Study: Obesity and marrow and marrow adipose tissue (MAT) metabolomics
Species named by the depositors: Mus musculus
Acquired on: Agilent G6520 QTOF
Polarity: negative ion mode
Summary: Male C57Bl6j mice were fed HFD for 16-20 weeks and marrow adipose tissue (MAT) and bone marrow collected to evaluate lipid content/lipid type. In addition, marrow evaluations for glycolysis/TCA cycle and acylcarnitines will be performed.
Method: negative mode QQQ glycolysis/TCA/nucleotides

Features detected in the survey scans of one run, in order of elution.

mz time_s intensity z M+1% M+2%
586.701 547 1.0e3 - - -
684.715 547 1.0e3 - - -
872.645 547 1.0e3 - - -
287.978 547 1.0e3 - - -
682.714 548 2.3e3 - - -
722.707 548 2.2e3 - - -
842.650 548 1.8e3 - - -
580.816 548 1.6e3 - - -
622.912 548 1.5e3 - - -
452.892 548 1.4e3 - - -
759.687 548 1.4e3 - - -
806.694 548 1.3e3 - - -
1078.565 548 1.1e3 - - -
1118.538 548 1.1e3 - - -
322.889 549 1.5e3 - - -
807.682 549 1.5e3 - - -
918.634 549 1.4e3 - - -
904.603 549 1.2e3 - - -
510.851 549 1.2e3 - - -
674.702 549 1.2e3 - - -
782.681 549 1.2e3 1 69 -
814.661 549 1.1e3 - - -
492.826 550 2.7e3 - - -
841.648 550 1.4e3 - - -
847.635 550 1.3e3 - - -
1030.608 550 1.2e3 - - -
900.624 550 1.2e3 - - -
470.945 550 1.1e3 - - -
572.754 550 1.1e3 - - -
670.769 551 2.3e3 - - -
253.219 551 1.7e3 - - -
282.255 551 1.6e3 - - -
470.858 551 1.4e3 - - -
494.903 551 1.3e3 - - -
790.677 551 1.3e3 - - -
889.637 551 1.3e3 - - -
898.641 551 1.3e3 - - -
674.714 551 1.1e3 - - -
821.659 551 1.0e3 - - -
468.862 552 2.5e3 - - -
